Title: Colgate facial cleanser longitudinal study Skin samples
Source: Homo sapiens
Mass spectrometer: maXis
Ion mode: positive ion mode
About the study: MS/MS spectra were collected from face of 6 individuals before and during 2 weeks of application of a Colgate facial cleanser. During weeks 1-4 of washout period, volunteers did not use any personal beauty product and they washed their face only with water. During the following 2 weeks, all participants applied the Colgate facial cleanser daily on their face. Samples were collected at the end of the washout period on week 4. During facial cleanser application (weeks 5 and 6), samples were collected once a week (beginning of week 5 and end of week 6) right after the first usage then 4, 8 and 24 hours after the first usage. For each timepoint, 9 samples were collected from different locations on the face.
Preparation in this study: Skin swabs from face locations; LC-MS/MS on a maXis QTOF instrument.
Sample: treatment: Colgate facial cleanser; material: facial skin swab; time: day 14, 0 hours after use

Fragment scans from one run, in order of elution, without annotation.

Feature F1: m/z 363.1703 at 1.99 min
strong (>30%): 361.164 334.136 328.155 304.162 303.143 227.068 195.125 195.085 120.081 91.055

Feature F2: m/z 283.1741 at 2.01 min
strong (>30%): 281.180 265.251 243.233 223.102 177.115 149.070 133.086
medium (5-30%): 221.100 183.108 125.092

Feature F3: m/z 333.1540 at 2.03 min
strong (>30%): 333.149 270.129 205.104 188.067 165.058 149.057 90.053
medium (5-30%): 291.039 174.079 161.091

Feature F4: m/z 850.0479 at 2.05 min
strong (>30%): 850.049 808.001
medium (5-30%): 809.002 675.990 583.983 451.955 359.944 319.934
weak (<5%): 251.078 84.082

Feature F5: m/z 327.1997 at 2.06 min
strong (>30%): 327.200 325.168 280.169 265.128 155.089 109.104
medium (5-30%): 299.899 291.143 133.084 131.121

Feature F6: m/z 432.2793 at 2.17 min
strong (>30%): 432.274 416.257 415.253 246.145
medium (5-30%): 430.265 298.214 214.114 185.127 177.107 157.135

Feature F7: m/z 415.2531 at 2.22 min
strong (>30%): 415.254 221.137 177.116 133.085
medium (5-30%): 337.192 300.155 284.187 283.182 281.144 173.130

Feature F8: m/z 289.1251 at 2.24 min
strong (>30%): 289.125
medium (5-30%): 287.081 200.152 177.068 175.152 169.008 158.100 138.051 120.078 100.077

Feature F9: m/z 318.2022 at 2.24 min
strong (>30%): 318.200 316.213 301.111 260.168 238.142 209.081 187.109 159.111 118.091 86.097

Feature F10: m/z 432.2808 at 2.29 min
strong (>30%): 432.280 415.261 284.121
medium (5-30%): 416.262 302.131 231.170 203.066 177.114 133.083 89.065

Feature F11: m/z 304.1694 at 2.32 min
strong (>30%): 304.168 287.142 287.084 205.099 188.076 159.092
medium (5-30%): 302.141 288.089 170.061 97.025

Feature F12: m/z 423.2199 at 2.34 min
strong (>30%): 423.223
medium (5-30%): 421.202 421.169 334.176 265.126 253.169 221.105 136.078 121.042 104.053

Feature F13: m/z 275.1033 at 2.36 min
strong (>30%): 275.103 202.086 184.072 159.093
medium (5-30%): 258.130 258.074 229.109 214.109 160.091 156.082

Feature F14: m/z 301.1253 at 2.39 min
strong (>30%): 301.124 285.122
medium (5-30%): 299.162 299.132 241.158 211.151 159.090 140.067 130.093 125.870

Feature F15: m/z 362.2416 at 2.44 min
strong (>30%): 362.245
medium (5-30%): 143.118
weak (<5%): 360.219 331.688 253.092 235.079 223.117 186.121 128.110 116.070

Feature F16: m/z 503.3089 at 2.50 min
strong (>30%): 503.303 177.111 133.087
medium (5-30%): 459.291 353.224 329.062 327.201 284.148 283.169 110.068

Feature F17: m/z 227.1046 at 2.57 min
strong (>30%): 227.105 205.089 191.134 161.065 127.077 113.020 101.062 97.028
medium (5-30%): 209.180 209.147

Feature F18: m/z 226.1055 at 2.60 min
strong (>30%): 226.107
medium (5-30%): 209.190 209.148 202.978 199.130 177.056 170.056 137.963 127.075 99.049

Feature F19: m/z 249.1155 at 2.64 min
strong (>30%): 249.117 227.105
medium (5-30%): 233.066 232.113 231.107 183.073 171.085 135.106 100.993 95.089

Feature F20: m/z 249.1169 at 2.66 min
strong (>30%): 233.065 227.101 216.081 207.058 189.044 188.151 183.078 174.076 117.073 95.085

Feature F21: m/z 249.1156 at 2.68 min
strong (>30%): 249.113
medium (5-30%): 233.069 227.107 207.006 203.078 186.118 185.093 161.096 157.063 131.085

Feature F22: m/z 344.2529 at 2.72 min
strong (>30%): 344.252 213.160 185.163 181.052 132.102
medium (5-30%): 342.238 245.187 229.152 215.138 199.183

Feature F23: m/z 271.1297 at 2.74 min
strong (>30%): 271.132
medium (5-30%): 253.142 235.092 233.070 227.099 224.070 213.185 119.084 110.068 93.044

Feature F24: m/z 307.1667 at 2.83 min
strong (>30%): 305.158 287.012 233.156 231.153 205.125 187.058 179.075 177.118 93.045 89.061

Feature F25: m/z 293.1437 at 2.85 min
strong (>30%): 293.144 277.093 233.067
medium (5-30%): 251.080 240.116 207.054 193.123 189.044 183.080 133.087

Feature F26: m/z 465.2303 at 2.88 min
strong (>30%): 465.231
medium (5-30%): 313.074 304.051 303.117 303.054 293.062 269.161 241.123 205.097 136.048

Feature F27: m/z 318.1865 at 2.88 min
strong (>30%): 301.158 221.138 177.110 155.101 133.084 89.061
medium (5-30%): 316.208 159.087 134.094 87.044

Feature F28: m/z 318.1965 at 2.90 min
strong (>30%): 295.140 245.142 221.145 177.117 133.084 117.055 107.067 89.060
medium (5-30%): 241.101 190.118

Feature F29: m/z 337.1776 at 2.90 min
strong (>30%): 337.180 315.146 279.118 259.144 188.101 184.949 143.109 93.068 91.055 89.057

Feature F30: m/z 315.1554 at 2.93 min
strong (>30%): 307.175 297.182 293.146 277.102 245.150 233.070 181.053 161.064 133.088 89.060

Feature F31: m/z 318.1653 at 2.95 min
strong (>30%): 318.163 316.216 299.154 272.114 199.124 177.118 165.008 151.086 133.085 89.060

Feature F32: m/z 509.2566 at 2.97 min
strong (>30%): 509.258
medium (5-30%): 507.319 507.269 376.241 343.101 328.214 267.157 181.046 155.068 106.049

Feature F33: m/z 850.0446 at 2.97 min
strong (>30%): 850.041 808.004
medium (5-30%): 809.013 577.226 543.973 411.935 340.918 319.937 267.161 247.939

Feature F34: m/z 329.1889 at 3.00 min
strong (>30%): 177.112 133.086 89.059
medium (5-30%): 329.194 287.148 199.094 195.128 188.100 178.116 166.091

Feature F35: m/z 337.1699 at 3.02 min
strong (>30%): 337.174 265.095 89.060
medium (5-30%): 335.176 283.182 221.151 210.116 205.091 171.064 105.079

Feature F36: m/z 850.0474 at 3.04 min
strong (>30%): 850.045 808.007
medium (5-30%): 847.502 809.018 675.979 371.083 359.936 327.212 299.923
weak (<5%): 269.177

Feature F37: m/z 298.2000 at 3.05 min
strong (>30%): 280.185 257.246 240.161 205.156
medium (5-30%): 220.168 203.144 187.147 139.081 133.102 105.066

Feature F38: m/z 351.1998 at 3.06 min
strong (>30%): 349.164 283.173 177.112 133.085 89.062
medium (5-30%): 233.101 210.114 188.110 166.097 90.069

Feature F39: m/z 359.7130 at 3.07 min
strong (>30%): 277.101 177.110 133.086 89.060
medium (5-30%): 351.202 323.180 217.109 198.091 166.091 159.099

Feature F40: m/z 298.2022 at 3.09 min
strong (>30%): 298.205 271.263 257.244 255.177 239.233 223.167 205.162 123.115 101.061
medium (5-30%): 240.125

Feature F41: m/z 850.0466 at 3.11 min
strong (>30%): 808.001
medium (5-30%): 850.043 808.998 675.979 471.957 268.167 194.000 175.986
weak (<5%): 635.966 245.940

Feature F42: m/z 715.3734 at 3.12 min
strong (>30%): 715.368
medium (5-30%): 446.186 445.182 438.158 417.681 325.222 313.098 252.107 251.106 171.080

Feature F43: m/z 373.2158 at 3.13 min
strong (>30%): 221.140 215.103 211.168 177.114 160.131 133.085 89.059
medium (5-30%): 283.174 239.154 178.113

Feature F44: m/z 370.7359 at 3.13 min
strong (>30%): 177.112 133.087
medium (5-30%): 211.174 191.095 178.111 175.095 166.087 119.072 115.007 109.955

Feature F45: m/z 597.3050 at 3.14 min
strong (>30%): 597.301
medium (5-30%): 595.288 555.082 464.213 442.135 440.158 249.104 209.136 197.132 95.048

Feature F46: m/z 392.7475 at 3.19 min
strong (>30%): 177.115 133.086 89.060
medium (5-30%): 391.179 351.176 309.190 261.160 199.181 166.092 87.046

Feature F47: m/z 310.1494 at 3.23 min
strong (>30%): 291.139 111.044
medium (5-30%): 310.145 301.182 294.210 229.174 197.137 189.096 177.106 173.127

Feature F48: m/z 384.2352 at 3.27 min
strong (>30%): 384.235
medium (5-30%): 382.228 310.211 309.201
weak (<5%): 382.184 320.069 226.104 222.185 181.107 125.098

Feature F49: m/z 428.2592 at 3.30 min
strong (>30%): 272.156 211.156 177.111 133.086 129.110 91.066 89.060
medium (5-30%): 243.162 242.183 160.994

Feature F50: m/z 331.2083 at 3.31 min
strong (>30%): 331.208
medium (5-30%): 315.250 297.212 273.041 253.088 192.091 149.059 86.033
weak (<5%): 289.052 266.258

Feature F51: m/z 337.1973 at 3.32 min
strong (>30%): 337.199 335.183
medium (5-30%): 335.112 289.156 235.166 233.082 203.022 179.041 176.073 89.060

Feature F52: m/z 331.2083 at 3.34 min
strong (>30%): 331.213
medium (5-30%): 295.197 275.212 233.127 227.185 213.071 175.102 133.085 125.059 111.082

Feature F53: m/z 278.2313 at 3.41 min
strong (>30%): 278.234
medium (5-30%): 232.169 166.084
weak (<5%): 247.150 242.140 233.170 231.216 218.153 186.186 120.074

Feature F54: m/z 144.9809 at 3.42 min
strong (>30%): 144.985 121.966

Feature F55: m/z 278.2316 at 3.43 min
strong (>30%): 278.231
medium (5-30%): 254.068 245.137 232.161 230.205 193.086 166.085 111.116 95.089 91.052

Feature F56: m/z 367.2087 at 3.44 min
strong (>30%): 367.204 365.196
medium (5-30%): 365.232 365.144 327.201 251.124 196.063 192.058 109.069 102.053

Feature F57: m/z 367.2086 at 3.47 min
strong (>30%): 367.205 108.079
medium (5-30%): 365.162 317.184 307.190 287.104 253.102 231.135 159.076 120.061

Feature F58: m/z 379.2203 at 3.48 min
strong (>30%): 379.217 377.212
medium (5-30%): 319.286 319.184 313.120 265.155 245.136 185.128 165.093 95.080

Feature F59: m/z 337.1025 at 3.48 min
strong (>30%): 335.193 319.184 318.214 278.212 277.221 277.175 220.100 215.120 179.069 129.103

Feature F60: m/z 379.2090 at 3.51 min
strong (>30%): 377.198 325.222 264.100 263.134
medium (5-30%): 361.220 355.180 319.202 275.106 205.177 121.040

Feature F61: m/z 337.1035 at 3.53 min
strong (>30%): 337.108
medium (5-30%): 335.239 335.179 329.200 317.115 279.164 264.100 263.158 260.155 248.140

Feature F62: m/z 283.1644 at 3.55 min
strong (>30%): 223.129
medium (5-30%): 283.162 277.114 265.253 263.249 237.176 223.200 139.111 107.089 101.059

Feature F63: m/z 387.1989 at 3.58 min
strong (>30%): 387.193
medium (5-30%): 385.233 314.239 197.075 188.132 177.110 167.105 166.095 165.096 140.079

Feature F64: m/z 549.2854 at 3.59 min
strong (>30%): 547.331 491.186 460.205 331.084 312.129 311.253 204.090 201.122 147.048 120.083

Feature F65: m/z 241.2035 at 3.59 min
strong (>30%): 241.202
medium (5-30%): 223.200 223.134 205.186 200.180 185.078 181.120 154.127 131.093 123.117

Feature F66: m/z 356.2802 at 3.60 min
strong (>30%): 356.277
medium (5-30%): 343.153 303.120 285.149 254.211 229.156 194.124 181.087 126.021 98.101

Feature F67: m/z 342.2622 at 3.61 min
strong (>30%): 342.261
medium (5-30%): 324.223 285.178 275.207 249.157 239.191 204.075 203.145 155.087 119.088

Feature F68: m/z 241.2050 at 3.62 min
strong (>30%): 241.209 123.119
medium (5-30%): 223.208 205.191 194.137 184.130 183.149 163.147 149.131 113.062

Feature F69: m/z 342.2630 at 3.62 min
strong (>30%): 342.267
medium (5-30%): 324.218 322.249 311.114 245.191 240.113 221.155 220.177 207.139 181.051

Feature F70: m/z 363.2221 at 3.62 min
strong (>30%): 363.224
medium (5-30%): 361.214 345.221 291.208 253.133 186.090 185.093 153.131 107.045 93.068

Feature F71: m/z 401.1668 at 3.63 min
strong (>30%): 368.132 367.203 363.238 343.079 315.087 279.126 247.156 195.097 184.100 102.054

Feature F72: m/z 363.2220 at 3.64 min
strong (>30%): 363.227
medium (5-30%): 361.192 346.156 301.173 248.120 199.178 167.102 165.048 149.092 138.059

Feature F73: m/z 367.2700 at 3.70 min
strong (>30%): 367.275 365.193 349.146 262.098 251.185 183.102 175.130 117.091 99.043 95.081

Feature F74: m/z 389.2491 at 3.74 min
strong (>30%): 389.246
medium (5-30%): 387.239 355.274 354.266 353.220 352.250 279.093 215.028 166.047 105.068

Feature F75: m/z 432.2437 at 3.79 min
strong (>30%): 432.240
medium (5-30%): 414.233 333.200 333.173 311.223 305.134 304.116 293.209 268.100 240.103

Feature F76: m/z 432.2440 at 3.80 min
strong (>30%): 432.239
medium (5-30%): 416.246 396.227 304.124 240.103 223.112 217.085 143.076 133.082 102.052

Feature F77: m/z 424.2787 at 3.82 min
strong (>30%): 424.281
medium (5-30%): 422.227 376.115 363.218 245.121 233.069 219.092 177.104 155.101 133.086

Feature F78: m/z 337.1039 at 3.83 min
strong (>30%): 337.103 335.184 303.281 120.082
medium (5-30%): 274.176 273.183 219.148 195.050 127.077 119.090

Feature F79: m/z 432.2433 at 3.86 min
strong (>30%): 432.245 304.119
medium (5-30%): 414.232 309.197 241.113 240.109 177.112 169.104 139.109 89.062

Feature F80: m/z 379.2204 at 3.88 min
strong (>30%): 327.248 298.232 263.119 262.143 251.194 241.191 212.104 204.063 97.067 84.078

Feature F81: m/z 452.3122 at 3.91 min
strong (>30%): 452.312 450.259 415.219 356.234 311.218 251.163 225.111 195.122
medium (5-30%): 237.120 225.153

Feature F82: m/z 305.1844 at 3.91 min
strong (>30%): 305.184 245.150
medium (5-30%): 287.082 246.158 219.181 173.090 151.095 141.069 99.058 95.087

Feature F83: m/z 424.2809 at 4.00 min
strong (>30%): 424.281
medium (5-30%): 408.730 407.198 381.309 378.295 320.190 293.199 192.107 117.091 110.074

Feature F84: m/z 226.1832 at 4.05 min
strong (>30%): 226.180
medium (5-30%): 209.190 198.187 181.178 181.166 180.172 173.135 163.111 128.103 97.103

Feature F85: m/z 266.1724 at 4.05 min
strong (>30%): 266.171
medium (5-30%): 253.126 249.155 208.138 205.158 187.031 143.088 116.068 105.071 97.041

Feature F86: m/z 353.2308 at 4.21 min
strong (>30%): 351.210 183.125
medium (5-30%): 317.232 311.225 274.177 268.189 238.152 236.095 219.104 218.109

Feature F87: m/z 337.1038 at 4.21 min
strong (>30%): 337.108
medium (5-30%): 335.175 335.148 319.197 318.241 311.211 254.194 206.052 202.118 133.089

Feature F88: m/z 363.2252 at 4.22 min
strong (>30%): 363.228 361.204 361.093
medium (5-30%): 347.166 345.213 193.110 164.083 136.053 101.052 97.067

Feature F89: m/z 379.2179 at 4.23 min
strong (>30%): 379.218
medium (5-30%): 362.216 361.226 361.193 311.191 187.151 165.132 140.048 124.088 97.066

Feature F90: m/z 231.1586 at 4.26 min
strong (>30%): 231.158
medium (5-30%): 215.130 186.191 180.996 124.090 107.085

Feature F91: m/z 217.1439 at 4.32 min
strong (>30%): 217.146 97.103
medium (5-30%): 199.090 189.110 180.144 173.114 172.142 171.141 153.091 125.094

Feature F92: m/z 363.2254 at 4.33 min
strong (>30%): 363.228
medium (5-30%): 361.211 347.187 327.235 305.256 303.199 257.195 235.138 212.157 167.071

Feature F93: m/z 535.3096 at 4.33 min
strong (>30%): 535.303 533.281 317.138 177.110 117.089 87.044
medium (5-30%): 533.311 532.341 270.051 155.101

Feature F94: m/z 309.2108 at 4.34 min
strong (>30%): 291.214 290.227 289.216 266.213 265.177 262.224 229.192
medium (5-30%): 291.168 263.225 166.088

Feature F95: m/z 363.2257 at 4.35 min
strong (>30%): 363.224
medium (5-30%): 361.243 283.208 203.184 194.095 170.104 168.081 167.079 135.085 109.101

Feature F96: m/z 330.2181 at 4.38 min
strong (>30%): 330.220 328.245 310.239 211.132 182.093
medium (5-30%): 293.212 269.092 238.053 139.109 95.083

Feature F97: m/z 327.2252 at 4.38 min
strong (>30%): 309.230 293.240 287.213 285.276 267.190 213.177 174.090 173.085 163.071 154.126

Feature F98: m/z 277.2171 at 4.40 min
strong (>30%): 277.219 259.096 234.127 205.095 193.124 191.087 171.984 121.097 91.054 83.083

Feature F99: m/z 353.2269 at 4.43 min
strong (>30%): 353.224 351.214
medium (5-30%): 319.190 294.251 277.212 250.110 197.164 111.089 98.060 87.046

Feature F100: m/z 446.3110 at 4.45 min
strong (>30%): 427.259 156.078
medium (5-30%): 392.113 389.261 363.233 283.146 275.199 221.086 155.074 95.058
